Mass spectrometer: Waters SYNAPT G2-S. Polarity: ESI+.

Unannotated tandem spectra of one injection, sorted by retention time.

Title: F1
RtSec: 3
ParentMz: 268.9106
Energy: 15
MZ: [103.0164,120.0444,132.9022,149.9045,155.8547,166.9331,171.8548,185.8830,210.8813,212.8715]
abundance: [263,338,436,337,271,353,368,376,1000,609]

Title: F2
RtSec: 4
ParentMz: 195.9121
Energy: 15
MZ: [113.9631,116.9516,118.9201,138.0661,138.9509,149.9033,152.0553,169.9085,183.1570]
abundance: [263,667,1000,326,562,298,649,281,579]

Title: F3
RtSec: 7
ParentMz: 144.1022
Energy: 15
MZ: [109.9421,122.0715,137.0930,142.0037,144.1016]
abundance: [408,637,382,357,1000]

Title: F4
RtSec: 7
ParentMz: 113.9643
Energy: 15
MZ: [113.8456]
abundance: [1000]

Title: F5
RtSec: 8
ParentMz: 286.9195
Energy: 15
MZ: [132.9046,157.8664,192.8652,192.8714,209.8736,210.8750,212.8711,227.8845,228.8862,229.8728]
abundance: [89,56,99,86,1000,517,62,397,122,105]

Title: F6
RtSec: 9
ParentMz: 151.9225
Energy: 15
MZ: [108.0464]
abundance: [1000]

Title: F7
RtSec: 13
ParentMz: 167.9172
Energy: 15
MZ: [134.9412]
abundance: [1000]

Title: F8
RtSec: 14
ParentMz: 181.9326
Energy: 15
MZ: [106.0520,132.9048,138.9639,147.9107,167.9159]
abundance: [438,393,438,333,1000]

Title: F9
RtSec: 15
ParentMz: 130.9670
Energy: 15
MZ: [101.4303,111.4506,113.7847,114.9559,115.9329,122.1403,125.2945]
abundance: [750,500,679,846,665,571,1000]

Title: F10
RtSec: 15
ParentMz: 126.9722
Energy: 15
MZ: [121.1209]
abundance: [1000]

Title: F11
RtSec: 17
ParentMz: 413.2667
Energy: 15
MZ: [155.9854,182.0581,194.9069,228.8899,232.8647,267.8483,269.8068,298.8095,311.8336,380.8814]
abundance: [651,609,761,630,739,739,826,696,1000,891]

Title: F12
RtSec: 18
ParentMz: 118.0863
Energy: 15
MZ: [100.3627,104.7732,105.8077,107.6226,115.7851,118.0889]
abundance: [805,972,441,528,556,1000]

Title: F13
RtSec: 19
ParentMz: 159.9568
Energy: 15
MZ: [117.0710,117.9332,129.6818]
abundance: [636,1000,909]

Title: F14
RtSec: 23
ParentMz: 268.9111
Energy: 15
MZ: [101.9718,182.9312,187.8991,192.0015,200.1971,210.8837,212.8718,219.2620,228.8938,229.8944]
abundance: [412,1000,368,382,382,926,377,397,853,485]

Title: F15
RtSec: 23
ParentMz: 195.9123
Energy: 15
MZ: [109.8972,120.9539,132.9017,136.0090,156.9635,157.0590,162.8831,181.1166,191.8759]
abundance: [387,1000,323,645,323,242,323,613,419]

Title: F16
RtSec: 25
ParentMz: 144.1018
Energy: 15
MZ: [104.7938,144.1047]
abundance: [226,1000]

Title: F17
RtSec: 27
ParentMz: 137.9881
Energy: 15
MZ: [103.5943,129.1049]
abundance: [1000,750]

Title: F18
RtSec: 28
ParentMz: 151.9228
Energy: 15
MZ: [113.9628]
abundance: [1000]

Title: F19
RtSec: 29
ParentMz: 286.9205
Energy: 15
MZ: [155.8608,209.8702,209.8755,210.8809,211.8780,227.8610,227.8854,228.8824,229.8764,252.9110]
abundance: [102,789,1000,124,165,95,426,165,260,92]

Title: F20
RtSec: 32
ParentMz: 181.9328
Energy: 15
MZ: [100.9505,101.9885,124.0578,137.8343,139.0342,140.9186,147.9842,147.9921,148.9684,179.0339]
abundance: [400,1000,422,844,622,622,460,597,378,489]

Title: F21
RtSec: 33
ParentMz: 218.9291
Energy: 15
MZ: [108.9627,109.9643,110.9594,126.9732,127.9714,128.9730,138.9731,140.9693,182.9644,184.9606]
abundance: [1000,322,226,150,110,100,328,136,499,155]

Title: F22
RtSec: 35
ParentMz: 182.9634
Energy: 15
MZ: [108.9622,110.9449,113.0357,113.9625,125.9321,126.9758,136.0833,144.9645,149.0068,158.9301]
abundance: [262,197,1000,336,377,385,287,279,228,246]

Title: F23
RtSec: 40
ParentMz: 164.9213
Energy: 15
MZ: [108.0133,137.0333]
abundance: [1000,708]

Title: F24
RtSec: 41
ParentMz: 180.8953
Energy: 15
MZ: [100.0358,101.0207,104.1076,110.0600,120.0781,138.0842,152.0770,163.0419,171.1525,175.8190]
abundance: [273,451,318,288,227,348,470,242,1000,394]

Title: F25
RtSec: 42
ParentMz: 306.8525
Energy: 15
MZ: [128.9934,158.0303,158.8981,166.0803,166.0843,176.0347,176.0401,189.0059,217.9117,249.9872]
abundance: [217,175,184,369,1000,174,410,167,184,170]

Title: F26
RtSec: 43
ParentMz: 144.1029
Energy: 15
MZ: [102.0559,144.1028]
abundance: [19,1000]

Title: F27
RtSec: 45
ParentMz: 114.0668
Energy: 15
MZ: [114.0669,114.1226,114.2472]
abundance: [1000,32,33]

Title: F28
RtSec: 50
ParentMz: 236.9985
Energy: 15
MZ: [121.0785,128.0488,128.1075,132.0120,146.0584,150.0559,151.0847,193.1328,194.1356,196.0975]
abundance: [158,128,105,97,134,142,97,1000,110,476]

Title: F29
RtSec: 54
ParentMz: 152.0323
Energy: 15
MZ: [108.0420,110.0329,110.0626,112.0520,122.0257,127.0887,136.0169,136.0397,137.0586,144.1015]
abundance: [324,359,509,1000,301,312,255,868,475,324]

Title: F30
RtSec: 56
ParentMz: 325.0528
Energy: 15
MZ: [118.9193,125.9633,137.0189,150.0552,152.0665,152.0714,188.0742,264.0948,307.1153,319.7173]
abundance: [272,368,280,677,324,1000,338,272,360,324]

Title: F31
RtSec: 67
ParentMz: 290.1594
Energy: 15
MZ: [101.0597,111.0447,111.9972,139.0050,165.1133,195.1701,213.0768,217.0551,240.8341,290.1611]
abundance: [1000,927,255,344,292,255,297,323,271,802]

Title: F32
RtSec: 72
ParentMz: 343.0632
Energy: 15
MZ: [110.0739,112.0502,115.0872,122.0611,132.0842,152.0743,195.9971,196.1122,253.0177,291.1359]
abundance: [584,723,785,584,677,1000,769,723,800,584]

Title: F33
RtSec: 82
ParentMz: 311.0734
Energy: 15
MZ: [119.0385,128.9523,130.0665,136.0581,136.0622,160.1142,166.0852,169.0226,208.0393,213.0257]
abundance: [586,279,284,357,1000,313,238,360,319,226]

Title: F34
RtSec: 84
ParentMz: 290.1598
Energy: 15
MZ: [101.0580,111.0439,116.9644,129.0535,161.0736,190.8497,213.0785,231.8657,281.1021,290.1605]
abundance: [609,703,547,1000,531,938,953,625,672,750]

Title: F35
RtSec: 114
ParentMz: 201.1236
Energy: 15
MZ: [117.0574,120.0824,128.0504,130.0653,131.0643,132.0659,144.0681,145.0778,146.0946,159.0808]
abundance: [548,691,746,991,647,614,768,1000,570,553]

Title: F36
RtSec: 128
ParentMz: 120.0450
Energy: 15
MZ: [109.0530,120.0446]
abundance: [1000,682]

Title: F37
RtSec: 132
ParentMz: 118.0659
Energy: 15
MZ: [104.0600,118.0662]
abundance: [340,1000]

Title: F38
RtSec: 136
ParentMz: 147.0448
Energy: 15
MZ: [100.0761,107.8952,113.0265,120.0445,120.0804,122.0618,128.0515,128.0594,131.0595,133.0556]
abundance: [313,1000,481,606,604,439,313,416,439,690]

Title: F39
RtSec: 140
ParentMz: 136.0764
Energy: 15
MZ: [115.0549]
abundance: [1000]

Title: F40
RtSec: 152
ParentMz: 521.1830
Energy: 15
MZ: [147.0449,203.0730,232.1292,329.1751,345.0933,345.1452,345.1531,346.1258,346.1582,347.2050]
abundance: [738,184,187,269,296,328,1000,240,369,240]

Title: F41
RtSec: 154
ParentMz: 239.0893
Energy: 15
MZ: [121.0379,124.0059,130.0670,143.0853,150.1149,183.0797,195.1551,196.0959,211.0898,239.0894]
abundance: [300,300,355,500,311,316,327,316,427,1000]

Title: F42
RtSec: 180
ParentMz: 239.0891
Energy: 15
MZ: [116.1242,121.1004,129.0690,141.0715,151.0850,157.9927,167.0332,196.1161,197.0201,239.0913]
abundance: [301,283,295,295,253,295,319,253,385,1000]

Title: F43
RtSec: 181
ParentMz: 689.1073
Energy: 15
MZ: [136.0761,248.0958,493.5493,625.4724,661.0936,666.2839,683.9135,684.0999,685.5017,689.1055]
abundance: [516,532,556,540,746,548,1000,659,738,889]

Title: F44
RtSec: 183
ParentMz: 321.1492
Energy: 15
MZ: [131.8362,146.0571,147.9997,157.0683,194.1261,212.8317,226.1018,226.1070,304.3471,321.1519]
abundance: [135,133,148,123,138,135,131,142,131,1000]

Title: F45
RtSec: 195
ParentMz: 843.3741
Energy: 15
MZ: [136.0783,159.0909,715.8348,814.8537,825.3704,825.8817,836.3715,837.9549,839.3657,843.3718]
abundance: [42,46,31,41,36,36,36,44,34,1000]

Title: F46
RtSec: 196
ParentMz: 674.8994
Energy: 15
MZ: [136.0758,325.0667,501.0973,571.7111,650.3104,652.4898,659.0899,662.6938,666.1008,669.9021]
abundance: [424,1000,722,391,383,704,375,362,457,691]

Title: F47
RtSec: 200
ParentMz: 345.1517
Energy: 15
MZ: [122.1060,130.0662,139.1136,182.0736,185.1176,200.8893,259.0931,263.0677,287.9469,345.1505]
abundance: [31,37,28,36,27,24,22,38,24,1000]

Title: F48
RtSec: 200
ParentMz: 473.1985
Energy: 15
MZ: [279.1559,297.1666,298.1652,298.1709,299.1727,301.1403,448.0845,473.2011]
abundance: [171,1000,61,183,42,127,22,92]

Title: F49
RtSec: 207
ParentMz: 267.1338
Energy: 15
MZ: [130.0494,133.9827,134.0986,146.0045,162.0881,167.0602,181.1022,183.1153,184.9921,202.1223]
abundance: [345,355,1000,273,297,216,278,221,220,211]

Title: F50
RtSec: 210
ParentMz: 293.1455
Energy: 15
MZ: [133.9820,161.9781,163.9925,190.0094,191.9870,193.0554,211.0751,235.0069,277.0881,293.1412]
abundance: [936,1000,412,395,429,575,830,481,652,509]

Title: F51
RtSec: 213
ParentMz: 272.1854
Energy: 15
MZ: [105.0719,130.0652,154.0670,176.9646,192.0376,208.1731,217.0485,220.1671,238.1815,241.9022]
abundance: [419,378,385,412,350,1000,412,508,454,344]

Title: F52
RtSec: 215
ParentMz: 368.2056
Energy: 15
MZ: [117.0704,120.0804,159.1163,187.0048,191.0676,191.1050,213.9708,224.9544,281.0194,281.1150]
abundance: [778,793,714,1000,835,873,746,857,857,995]

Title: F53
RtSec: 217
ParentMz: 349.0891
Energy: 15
MZ: [107.0434,151.1131,173.1342,180.0768,219.0358,221.0835,234.1385,244.1217,264.0768,265.9798]
abundance: [979,894,894,1000,958,958,979,894,851,936]

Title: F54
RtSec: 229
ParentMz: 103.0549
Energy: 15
MZ: [102.0513,103.0551]
abundance: [469,1000]

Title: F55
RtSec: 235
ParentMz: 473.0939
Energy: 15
MZ: [105.0688,153.0028,205.0513,257.0788,273.0769,274.0786,286.1176,296.0623,297.1679,347.0236]
abundance: [104,79,89,122,176,110,91,117,1000,91]

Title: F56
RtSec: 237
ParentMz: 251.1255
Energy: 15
MZ: [105.0348,109.0315,128.0642,132.9028,132.9073,149.9057,150.9123,161.1311,167.9179,213.0194]
abundance: [670,461,571,653,623,911,1000,517,868,461]

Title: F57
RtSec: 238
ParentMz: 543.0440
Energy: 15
MZ: [205.8945,235.0744,269.1111,290.0869,326.9943,352.9363,410.0885,414.8716,457.0034,466.1454]
abundance: [609,609,652,913,1000,783,662,710,739,609]

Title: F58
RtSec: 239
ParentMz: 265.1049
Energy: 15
MZ: [110.9732,132.9055,133.0630,147.0761,153.0237,167.0870,181.9834,187.0501,209.0419,209.0507]
abundance: [547,1000,520,547,803,680,733,560,499,450]

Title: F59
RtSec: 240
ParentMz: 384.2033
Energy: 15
MZ: [135.0801,149.0600,180.1022,193.1873,199.0456,209.1171,283.9518,284.1617,339.7720,366.1216]
abundance: [695,792,653,1000,653,986,861,653,722,722]

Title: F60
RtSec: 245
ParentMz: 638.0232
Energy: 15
MZ: [159.1139,175.1202,214.0836,285.1555,314.0533,464.1227,486.2997,543.3228,613.3687,614.3763]
abundance: [202,280,315,309,1000,499,255,360,255,226]

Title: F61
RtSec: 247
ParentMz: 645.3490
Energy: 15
MZ: [167.0687,175.1166,214.0061,249.9944,364.0649,386.0421,393.0412,421.1975,458.0839,645.3488]
abundance: [656,721,967,688,885,692,820,1000,754,836]

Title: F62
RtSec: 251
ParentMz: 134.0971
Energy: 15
MZ: [114.2129,116.0618,118.3857,119.0696,134.0992]
abundance: [556,741,556,963,1000]

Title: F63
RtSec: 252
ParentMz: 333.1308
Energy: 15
MZ: [115.0551,117.0356,145.0697,147.1195,172.0263,183.0280,214.9140,214.9986,229.0475,231.8171]
abundance: [1000,406,438,521,385,594,458,438,458,448]

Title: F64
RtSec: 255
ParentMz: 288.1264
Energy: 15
MZ: [105.0703,121.0993,133.0974,135.1187,135.9864,141.0743,142.0418,150.0688,165.0919,229.0950]
abundance: [974,520,493,493,948,478,480,1000,702,727]

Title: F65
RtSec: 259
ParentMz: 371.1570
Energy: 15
MZ: [105.0695,131.0854,158.1036,183.0137,193.1211,194.1232,199.0181,200.0270,371.1521,371.1619]
abundance: [99,106,96,132,685,1000,93,113,534,366]

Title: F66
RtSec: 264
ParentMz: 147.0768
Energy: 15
MZ: [130.0680]
abundance: [1000]

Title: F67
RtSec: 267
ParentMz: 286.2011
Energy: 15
MZ: [105.0715,115.0557,121.0625,144.1059,145.1012,209.8757,211.8630,224.1009,272.1592,286.2027]
abundance: [750,443,511,478,489,1000,609,826,587,522]

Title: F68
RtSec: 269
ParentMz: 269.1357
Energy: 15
MZ: [130.0522,148.0773,148.1149,154.0736,172.1003,210.8811,225.0688,226.1701,254.1679,269.1346]
abundance: [639,722,1000,670,670,567,587,691,670,855]

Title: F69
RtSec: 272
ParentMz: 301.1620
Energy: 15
MZ: [103.0544,146.0985,153.0193,180.1012,194.0078,215.1159,216.0999,216.1042,261.1164,301.1597]
abundance: [151,149,138,161,125,1000,350,155,264,560]

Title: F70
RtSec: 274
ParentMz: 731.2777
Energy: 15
MZ: [191.0748,209.0849,281.1070,297.1007,325.0953,385.1164,386.1210,555.2466,556.2490,731.2775]
abundance: [147,187,209,284,85,1000,124,401,80,566]

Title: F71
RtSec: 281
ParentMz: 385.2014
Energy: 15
MZ: [133.1009,135.1197,193.0834,281.0132,311.0426,321.1119,327.1692,328.1740,369.8859,385.2002]
abundance: [105,135,149,124,130,110,1000,487,124,750]

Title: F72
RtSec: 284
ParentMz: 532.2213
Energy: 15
MZ: [217.1584,218.1628,235.1711,283.0568,298.0837,315.0916,325.0675,329.0674,344.0919,359.1127]
abundance: [1000,87,106,63,183,77,63,93,175,761]

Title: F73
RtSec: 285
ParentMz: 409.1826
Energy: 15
MZ: [149.0681,152.0529,166.0870,233.1137,233.1513,233.2037,234.1546,235.1327,350.6937,387.0243]
abundance: [140,193,278,118,1000,180,129,225,110,118]

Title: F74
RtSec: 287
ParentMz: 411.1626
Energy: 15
MZ: [133.1050,147.1172,174.0573,176.0403,179.9855,224.0307,224.9026,237.1074,344.8560,370.1539]
abundance: [558,1000,452,394,471,433,606,789,442,433]

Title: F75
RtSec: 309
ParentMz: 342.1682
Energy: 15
MZ: [142.0478,150.9805,158.9779,170.0989,178.9812,192.0583,194.1300,197.9766,287.0908,326.0793]
abundance: [634,563,1000,536,662,733,550,451,465,479]

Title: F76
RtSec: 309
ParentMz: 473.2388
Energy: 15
MZ: [119.0881,144.9832,180.1035,182.8272,283.0928,297.1670,301.0703,311.2056,332.3270,335.1375]
abundance: [103,115,130,100,125,242,1000,103,125,120]

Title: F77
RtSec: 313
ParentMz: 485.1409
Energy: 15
MZ: [133.9838,196.0224,251.1015,269.0495,289.8076,309.1104,345.1558,358.0841,360.0304,442.1443]
abundance: [531,617,629,543,543,876,568,1000,556,506]

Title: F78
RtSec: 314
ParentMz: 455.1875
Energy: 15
MZ: [279.1556,279.2022,280.1605,305.7732,312.7419,382.2842,388.0400,395.9536,455.1850]
abundance: [1000,31,125,22,23,24,21,22,21]

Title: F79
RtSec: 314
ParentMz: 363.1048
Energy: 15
MZ: [133.1029,199.2107,200.9650,238.1237,276.1169,300.1761,301.2047,309.2242,331.2178,356.0304]
abundance: [691,1000,582,545,600,545,691,528,582,528]

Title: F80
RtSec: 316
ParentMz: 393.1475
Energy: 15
MZ: [120.0791,131.0925,149.9756,159.0816,220.9877,243.9994,257.9969,275.0002,278.0274,290.0227]
abundance: [773,648,705,591,659,670,784,655,887,1000]

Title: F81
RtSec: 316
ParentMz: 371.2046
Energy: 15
MZ: [118.0767,128.0619,129.0720,144.0674,145.1006,160.0874,161.1306,176.0849,228.0641,244.9953]
abundance: [778,757,907,778,1000,629,944,611,667,648]

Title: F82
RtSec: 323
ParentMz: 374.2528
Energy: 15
MZ: [107.0875,135.1170,151.0753,153.1277,170.9028,247.0964,297.1696,306.7043,357.1405,374.2535]
abundance: [79,205,48,127,84,59,131,98,48,1000]

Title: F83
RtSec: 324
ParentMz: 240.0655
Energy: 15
MZ: [109.0469,119.0826,133.0637,147.0818,153.0705,154.0303,158.9971,160.9958,166.9400,170.0956]
abundance: [357,371,357,714,643,1000,427,471,500,514]

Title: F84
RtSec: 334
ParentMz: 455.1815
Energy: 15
MZ: [139.8516,148.0735,202.0825,279.1577,283.1870,315.1687,334.1338,367.1406,405.3987,414.9445]
abundance: [122,174,1000,341,318,284,134,143,115,169]

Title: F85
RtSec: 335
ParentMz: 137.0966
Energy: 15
MZ: [109.0081,115.0554,121.6353,132.9527]
abundance: [333,333,1000,167]

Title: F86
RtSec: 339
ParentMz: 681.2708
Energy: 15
MZ: [119.0107,203.0515,271.0966,361.0742,362.0737,362.0805,473.7707,574.5275,681.2622,681.2782]
abundance: [84,26,35,1000,91,67,29,25,145,250]

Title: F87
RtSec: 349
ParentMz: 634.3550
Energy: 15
MZ: [130.0657,244.0836,312.0940,363.1210,473.9135,480.2880,500.2663,514.3104,629.1700,634.3560]
abundance: [17,9,9,8,8,8,12,20,9,1000]

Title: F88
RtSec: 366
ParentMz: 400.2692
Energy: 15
MZ: [105.0702,119.0870,144.1042,162.1342,181.0858,192.1046,205.1577,205.1631,276.0831,400.2670]
abundance: [602,847,525,762,846,990,719,446,1000,546]

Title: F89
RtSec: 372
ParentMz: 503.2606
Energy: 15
MZ: [229.0846,485.2496,486.2524,503.2608]
abundance: [5,17,6,1000]

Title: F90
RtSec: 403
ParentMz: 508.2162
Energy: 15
MZ: [145.0659,202.0595,234.0358,249.0587,331.1840,332.1851,333.1812,333.2043,335.2189,336.2194]
abundance: [159,163,323,264,164,544,181,213,1000,156]

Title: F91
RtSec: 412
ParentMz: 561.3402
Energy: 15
MZ: [173.1347,180.1052,183.1191,199.1472,274.9336,334.9929,387.2474,447.2625,543.3267,561.3365]
abundance: [172,116,138,214,184,131,142,135,209,1000]

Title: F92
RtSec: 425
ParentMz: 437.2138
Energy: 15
MZ: [160.1216,189.0235,261.1856,263.1658,265.1770,358.1385,391.2018,409.2007,427.2123,437.2143]
abundance: [217,231,414,310,526,279,221,197,266,1000]

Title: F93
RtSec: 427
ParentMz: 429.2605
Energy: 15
MZ: [161.1341,210.1193,214.9837,227.1869,395.0145,429.2604]
abundance: [7,7,5,7,7,1000]

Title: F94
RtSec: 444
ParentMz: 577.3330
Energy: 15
MZ: [201.0921,239.0014,365.7746,383.3390,385.3466,407.2198,453.2570,511.2372,540.2572,577.3335]
abundance: [130,150,174,150,133,130,202,184,191,1000]

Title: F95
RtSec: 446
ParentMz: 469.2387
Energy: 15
MZ: [105.0710,107.0477,131.0851,180.9803,219.1750,240.0395,293.2079,355.2604,408.1105,429.2578]
abundance: [439,609,987,524,475,865,1000,1000,646,914]

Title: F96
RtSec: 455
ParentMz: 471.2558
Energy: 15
MZ: [165.1093,277.1971,295.2233,296.2271,343.2681,346.7475,352.1927,432.9001,471.2509,471.2621]
abundance: [57,77,1000,180,62,57,64,64,117,79]

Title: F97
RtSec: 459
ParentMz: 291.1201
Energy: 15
MZ: [119.9482,134.9814,135.9818,165.1408,197.0772,198.0783,232.1681,251.1809,262.9790,274.7324]
abundance: [654,615,808,865,481,1000,500,500,500,500]

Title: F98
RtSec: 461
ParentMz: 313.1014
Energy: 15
MZ: [119.0846,126.1276,129.0738,171.0263,174.0634,184.8932,194.1062,227.9088,250.0740,272.1549]
abundance: [682,515,1000,773,651,773,591,530,651,515]

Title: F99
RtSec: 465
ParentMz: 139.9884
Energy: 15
MZ: [100.9570]
abundance: [1000]

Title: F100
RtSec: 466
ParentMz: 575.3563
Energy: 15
MZ: [158.9633,239.0896,253.9765,290.1447,347.2703,403.1268,455.3280,464.1702,488.7749,546.7271]
abundance: [732,411,625,571,411,1000,786,464,464,464]
